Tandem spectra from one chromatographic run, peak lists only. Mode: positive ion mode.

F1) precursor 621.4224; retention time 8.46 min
Ion m/z | Int.
74.097 | 100
183.162 | 58
216.758 | 31
185.159 | 13
147.185 | 11
303.332 | 8
52.014 | 4
546.721 | 4
618.313 | 4
604.882 | 4
226.057 | 4
93.047 | 4

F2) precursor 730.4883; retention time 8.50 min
Ion m/z | Int.
183.162 | 100
74.097 | 98
185.159 | 17
147.185 | 10
292.228 | 6
98.079 | 5

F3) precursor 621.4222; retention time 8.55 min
Ion m/z | Int.
74.097 | 100
183.162 | 48
216.765 | 29
185.158 | 12
147.185 | 10
303.320 | 7
493.222 | 3
266.948 | 3
184.793 | 3

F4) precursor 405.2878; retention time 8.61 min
Ion m/z | Int.
74.097 | 100
218.148 | 23
218.173 | 11
303.345 | 9
303.311 | 9
185.159 | 8
355.941 | 6
330.277 | 6
168.793 | 6
160.797 | 5

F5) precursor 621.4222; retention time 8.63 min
Ion m/z | Int.
74.097 | 100
183.162 | 50
303.326 | 16
185.159 | 14
147.185 | 7
150.843 | 4
191.096 | 4
267.256 | 4

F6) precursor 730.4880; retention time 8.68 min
Ion m/z | Int.
183.162 | 100
74.097 | 92
185.159 | 19
147.185 | 14
303.319 | 10
292.228 | 6
230.019 | 5
668.687 | 5
504.435 | 5
616.974 | 5
617.098 | 4

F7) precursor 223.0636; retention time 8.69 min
Ion m/z | Int.
149.012 | 100
131.002 | 58
167.023 | 38
223.063 | 33
91.058 | 22
56.965 | 21
209.011 | 20
73.047 | 18
100.991 | 10

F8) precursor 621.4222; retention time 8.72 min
Ion m/z | Int.
74.097 | 100
183.162 | 56
216.774 | 21
185.159 | 15
147.185 | 11
216.749 | 8
303.328 | 7
213.126 | 4
116.015 | 3

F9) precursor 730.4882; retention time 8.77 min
Ion m/z | Int.
74.097 | 100
183.162 | 89
185.159 | 20
147.185 | 11
199.930 | 6
108.009 | 5
624.400 | 5
105.040 | 5
127.152 | 5

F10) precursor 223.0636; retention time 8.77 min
Ion m/z | Int.
149.012 | 100
131.001 | 48
167.023 | 27
223.065 | 19
209.011 | 19
56.965 | 15
73.047 | 14
93.070 | 11
91.058 | 11
145.193 | 9
147.117 | 9
79.055 | 9
58.909 | 8
112.990 | 8

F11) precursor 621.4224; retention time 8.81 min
Ion m/z | Int.
74.097 | 100
183.162 | 56
185.159 | 14
147.185 | 10
146.075 | 4
234.092 | 4
94.919 | 3
51.002 | 3

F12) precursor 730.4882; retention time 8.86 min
Ion m/z | Int.
74.097 | 100
183.162 | 92
185.159 | 17
303.322 | 11
147.185 | 11
292.228 | 6
378.733 | 5
106.949 | 4

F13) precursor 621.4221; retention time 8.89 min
Ion m/z | Int.
74.097 | 100
183.162 | 56
218.171 | 14
185.160 | 12
147.186 | 11
303.336 | 6
161.123 | 4
284.842 | 4
388.931 | 4
360.971 | 4
355.869 | 4
459.833 | 3
270.045 | 3

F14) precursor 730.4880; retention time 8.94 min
Ion m/z | Int.
74.097 | 100
183.162 | 89
185.160 | 15
147.185 | 15
303.341 | 11
292.227 | 8
270.292 | 7
203.997 | 7
294.223 | 5
328.792 | 5
656.081 | 5

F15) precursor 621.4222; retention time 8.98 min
Ion m/z | Int.
74.097 | 100
183.162 | 50
216.754 | 14
185.159 | 12
216.780 | 12
147.185 | 12
303.316 | 5
316.393 | 4

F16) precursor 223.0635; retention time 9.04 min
Ion m/z | Int.
149.012 | 100
131.001 | 37
223.063 | 26
56.966 | 22
73.047 | 18
167.023 | 17
91.058 | 17
207.034 | 15
209.013 | 13
93.054 | 10
171.014 | 10
66.073 | 7

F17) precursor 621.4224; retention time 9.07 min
Ion m/z | Int.
74.097 | 100
183.162 | 50
185.159 | 13
147.185 | 9
604.953 | 3
171.970 | 3
411.231 | 3
204.171 | 3

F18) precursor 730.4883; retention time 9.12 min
Ion m/z | Int.
74.097 | 100
183.162 | 94
185.159 | 18
147.185 | 13
292.227 | 7
371.389 | 6
401.290 | 6
85.106 | 5
399.383 | 5
85.042 | 5
70.066 | 4

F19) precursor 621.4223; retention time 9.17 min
Ion m/z | Int.
74.097 | 100
183.162 | 52
185.159 | 11
147.185 | 8
224.276 | 7
385.811 | 4
410.287 | 4
398.949 | 3

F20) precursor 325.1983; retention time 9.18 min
Ion m/z | Int.
325.199 | 100
281.173 | 14
219.187 | 13
219.212 | 12
236.846 | 7
86.058 | 5

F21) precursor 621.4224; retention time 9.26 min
Ion m/z | Int.
74.097 | 100
183.162 | 57
185.159 | 18
147.186 | 13
224.281 | 8
75.110 | 4
66.979 | 4

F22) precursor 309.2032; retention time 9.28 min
Ion m/z | Int.
309.203 | 100
216.892 | 29
216.866 | 15
303.318 | 12
61.906 | 7
195.968 | 5

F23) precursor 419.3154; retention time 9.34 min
Ion m/z | Int.
71.086 | 100
149.023 | 79
85.102 | 41
57.071 | 39
152.993 | 7
72.962 | 7

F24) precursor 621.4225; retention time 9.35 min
Ion m/z | Int.
74.097 | 100
183.162 | 52
216.769 | 26
185.159 | 15
147.186 | 10
303.307 | 6
303.342 | 4
275.889 | 4
211.766 | 3

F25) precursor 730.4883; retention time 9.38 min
Ion m/z | Int.
183.162 | 100
74.097 | 89
147.185 | 11
303.323 | 10
185.159 | 10
292.228 | 8
70.066 | 5
315.834 | 4
432.808 | 4
481.286 | 4

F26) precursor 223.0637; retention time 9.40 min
Ion m/z | Int.
149.012 | 100
131.002 | 43
223.064 | 27
95.086 | 22
167.022 | 21
81.070 | 19
209.012 | 15
56.965 | 14
171.014 | 12
91.058 | 11
93.071 | 11
57.034 | 11
85.066 | 10
181.819 | 10
78.038 | 10
207.032 | 10
119.002 | 9
157.009 | 9

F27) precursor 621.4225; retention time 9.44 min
Ion m/z | Int.
74.097 | 100
183.162 | 57
185.160 | 17
147.186 | 15
229.999 | 4
289.102 | 4
182.803 | 4
311.893 | 4

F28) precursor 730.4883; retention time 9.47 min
Ion m/z | Int.
74.097 | 100
183.162 | 87
216.870 | 22
185.159 | 16
147.186 | 11
303.326 | 9
216.896 | 8
552.635 | 5
431.867 | 5
481.864 | 5
118.998 | 5
191.146 | 4
100.980 | 4

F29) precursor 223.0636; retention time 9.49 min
Ion m/z | Int.
149.012 | 100
131.002 | 41
223.063 | 28
221.072 | 25
167.023 | 24
91.058 | 18
56.965 | 14
209.012 | 13
207.032 | 10
73.047 | 9
98.976 | 8

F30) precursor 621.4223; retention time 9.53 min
Ion m/z | Int.
74.097 | 100
183.162 | 56
216.779 | 26
147.186 | 13
185.159 | 12
303.329 | 8
256.141 | 4
223.938 | 4
258.055 | 4
51.988 | 4

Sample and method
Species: Synechococcus elongatus
Acquired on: Q Exactive HF
Preparation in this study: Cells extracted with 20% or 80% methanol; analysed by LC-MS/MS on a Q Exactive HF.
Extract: 20% methanol
Strain: PCC 7942
Genotype: cutA knockout
Data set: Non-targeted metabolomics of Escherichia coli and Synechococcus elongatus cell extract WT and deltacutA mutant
